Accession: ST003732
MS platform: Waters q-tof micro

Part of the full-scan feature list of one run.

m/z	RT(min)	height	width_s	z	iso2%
856.590	4.28	1.5e3	3	-	-
768.593	4.28	2.9e3	1	-	-
858.604	4.28	2.4e3	1	1	-
1133.316	4.28	2.3e3	4	1	-
702.545	4.28	2.1e3	3	-	-
807.606	4.28	1.4e3	3	-	-
771.515	4.29	7.0e3	3	1	-
880.592	4.29	3.7e3	3	-	-
702.531	4.29	1.8e3	4	-	-
1120.802	4.29	1.4e3	2	-	-
770.511	4.29	7.9e3	3	-	-
728.521	4.29	2.6e3	7	-	-
798.591	4.29	2.5e3	5	-	-
885.544	4.29	1.7e3	2	1	-
730.578	4.29	1.0e4	2	1	-
807.565	4.29	2.4e3	1	-	-
774.542	4.29	2.3e3	4	-	-
1146.326	4.29	2.3e3	5	1	-
798.575	4.29	2.2e3	3	1	-
794.559	4.29	1.4e3	1	-	-
732.615	4.30	7.0e3	7	-	-
758.634	4.30	6.4e3	8	-	-
714.543	4.30	5.7e3	2	1	-
862.631	4.30	4.5e3	2	-	-
768.557	4.30	4.0e3	3	-	-
1133.825	4.30	2.9e3	2	1	-
812.546	4.30	2.6e3	7	-	-
848.533	4.30	1.4e3	3	-	-
846.601	4.30	9.6e3	3	1	-
758.481	4.30	3.0e3	6	-	-
661.527	4.30	2.1e3	3	-	-
759.498	4.30	1.4e3	6	-	-
718.544	4.30	3.7e3	3	1	-
1146.822	4.30	3.1e3	3	1	-
822.523	4.30	2.1e3	3	-	-
884.616	4.31	5.8e3	3	1	19
732.464	4.31	3.7e3	2	-	-
724.526	4.31	2.5e3	4	-	-
1159.339	4.31	2.0e3	3	2	-
794.597	4.31	1.7e3	2	-	-
777.551	4.31	1.6e3	5	-	-
711.514	4.31	3.1e3	3	-	-
1160.357	4.31	1.5e3	1	-	-
733.353	4.31	1.5e3	3	-	-
769.569	4.31	1.4e3	4	-	-
640.588	4.32	6.3e3	3	-	-
342.247	4.32	1.4e3	3	-	-
598.486	4.32	4.3e3	3	-	-
760.391	4.32	2.2e3	3	-	-
758.444	4.32	2.1e3	4	2	-
710.513	4.34	1.1e4	2	-	-
759.084	4.34	9.1e3	3	-	-
759.230	4.34	6.4e3	3	-	-
759.636	4.34	4.4e3	2	-	-
615.536	4.34	3.1e3	3	1	-
759.874	4.34	2.2e3	4	-	-
759.729	4.34	2.0e3	3	-	-
664.492	4.34	5.6e3	2	1	-
842.569	4.34	3.3e3	1	1	-
732.469	4.34	2.5e3	2	-	-
779.536	4.34	1.5e3	1	-	-
814.537	4.34	2.5e3	2	-	-
736.525	4.35	5.5e3	4	1	-
815.553	4.35	1.7e3	2	-	-
1160.327	4.35	1.5e3	4	2	-
736.580	4.35	8.6e3	3	1	10
778.544	4.35	3.9e3	3	-	-
737.594	4.35	2.3e3	3	1	-
651.536	4.36	5.3e3	4	1	-
785.038	4.36	4.2e3	3	-	-
763.554	4.36	2.8e3	2	-	-
816.563	4.36	2.6e3	1	-	-
666.603	4.36	1.9e3	3	-	-
785.501	4.36	1.5e3	3	-	-
628.532	4.36	1.3e3	2	-	-
772.579	4.36	2.6e3	6	-	-
779.546	4.37	1.8e3	1	-	-
763.517	4.37	4.6e3	4	1	-
653.547	4.37	2.0e3	1	-	-
578.533	4.37	1.7e3	2	-	-
549.490	4.38	1.1e4	3	-	-
814.567	4.38	8.2e3	3	-	-
789.534	4.38	8.8e3	4	1	21
840.586	4.38	2.8e3	2	-	-
816.587	4.38	2.8e3	1	-	-
756.553	4.38	2.1e3	3	-	-
823.542	4.38	1.9e3	6	-	-
718.598	4.39	6.7e3	3	-	-
539.523	4.39	4.9e3	3	-	-
550.491	4.39	4.4e3	3	-	-
712.486	4.39	2.2e3	3	1	-
799.585	4.39	1.6e3	1	-	-
830.567	4.39	6.2e3	2	1	-
788.595	4.39	3.9e3	1	-	-
784.500	4.39	2.3e3	1	-	-
764.549	4.39	2.1e3	4	-	-
731.563	4.39	2.1e3	4	-	-
816.623	4.39	1.8e3	4	1	-
804.494	4.39	1.6e3	3	-	-
842.644	4.39	1.5e3	2	1	-
739.545	4.39	1.4e3	3	-	-
738.515	4.40	9.3e3	3	1	-
756.594	4.40	2.9e3	3	-	-
913.577	4.40	2.0e3	2	1	-
655.562	4.40	1.6e3	2	-	-
736.535	4.40	4.9e3	4	-	-
653.552	4.40	4.3e3	3	1	-
864.646	4.40	2.1e3	3	1	-
719.587	4.40	2.2e3	2	-	-
911.565	4.40	1.9e3	4	-	-
719.603	4.40	1.5e3	3	-	-
838.561	4.41	9.0e3	16	1	-
729.588	4.41	8.2e3	4	-	-
812.532	4.41	2.1e3	4	-	-
757.585	4.41	1.5e3	3	-	-
906.611	4.41	8.8e3	3	1	21
518.494	4.41	4.3e3	2	1	-
771.591	4.41	1.9e3	2	-	-
815.553	4.41	1.5e3	1	-	-
738.545	4.41	1.7e3	2	-	-
385.276	4.42	6.3e3	3	-	-
706.021	4.42	4.3e3	1	2	-
705.834	4.42	3.4e3	2	-	-
745.565	4.43	2.3e3	3	-	-
786.468	4.43	1.6e3	2	-	-
512.506	4.43	2.0e3	2	-	-
736.563	4.43	1.5e3	3	-	-
390.276	4.43	1.5e3	4	-	-
508.284	4.43	8.6e3	2	1	-
608.513	4.43	5.8e3	3	1	-
786.479	4.43	2.2e3	3	1	-
633.520	4.43	2.0e3	2	1	-
824.617	4.43	1.9e3	2	-	-
185.077	4.43	1.8e3	3	-	-
777.557	4.44	4.3e3	4	-	-
386.279	4.44	1.9e3	3	-	-
824.588	4.44	1.7e3	2	-	-
786.509	4.44	1.4e3	2	-	-
591.543	4.44	3.3e3	2	-	-
816.579	4.44	1.9e3	3	-	-
856.582	4.45	2.3e3	8	-	-
842.573	4.45	5.3e3	2	1	19
693.554	4.45	3.4e3	3	1	-
755.531	4.45	2.7e3	3	-	-
488.482	4.45	1.7e3	2	-	-
795.603	4.45	9.2e3	4	-	-
724.532	4.45	5.7e3	2	-	-
840.570	4.45	2.4e3	5	-	-
784.738	4.45	2.3e3	3	-	-
641.550	4.45	2.3e3	2	1	-
736.549	4.45	1.7e3	3	-	-
785.039	4.46	2.1e3	2	-	-
800.522	4.46	1.5e3	1	-	-
814.574	4.46	7.7e3	2	1	25
784.869	4.46	7.5e3	2	-	-
784.744	4.46	2.8e3	2	-	-
617.552	4.46	1.6e3	7	-	-
788.597	4.46	8.5e3	2	-	-
789.553	4.46	8.4e3	3	1	-
731.599	4.46	3.8e3	5	-	-
805.540	4.46	2.0e3	2	-	-
842.634	4.46	1.4e3	2	-	-
822.538	4.47	5.0e3	2	1	-
655.569	4.47	3.2e3	3	1	-
814.622	4.47	3.2e3	2	-	-
719.531	4.47	2.5e3	2	-	-
577.515	4.47	2.2e3	6	-	-
849.565	4.47	2.0e3	2	1	73
874.554	4.47	1.9e3	3	-	-
915.584	4.47	1.4e3	2	-	-
848.548	4.48	2.9e3	3	-	-
739.520	4.48	3.2e3	3	-	-
672.493	4.48	2.8e3	2	-	-
756.570	4.48	2.1e3	3	-	-
712.495	4.48	2.0e3	2	-	-
873.590	4.48	1.6e3	1	-	-
720.835	4.48	2.2e3	1	-	-
758.495	4.48	1.8e3	2	1	-
692.503	4.48	1.8e3	2	-	-
797.519	4.48	1.3e3	1	-	-
839.564	4.49	3.4e3	10	-	-
823.534	4.49	1.6e3	3	1	-
655.562	4.49	2.6e3	2	-	-
844.598	4.49	2.3e3	2	-	-
613.555	4.49	1.6e3	2	-	-
601.521	4.49	8.0e3	4	-	-
771.548	4.51	1.5e3	2	-	-
770.563	4.51	8.7e3	2	-	-
819.583	4.51	7.4e3	3	-	-
764.528	4.51	7.1e3	6	1	-
698.513	4.51	3.9e3	3	1	-
602.523	4.51	3.1e3	4	-	-
837.550	4.51	2.6e3	9	-	-
747.010	4.52	8.7e3	2	1	-
730.569	4.52	3.3e3	3	-	-
739.571	4.52	3.1e3	1	-	-
626.520	4.52	2.2e3	1	-	-
728.524	4.52	1.5e3	2	-	-
840.566	4.52	1.4e3	2	-	-
784.512	4.52	4.7e3	4	-	-
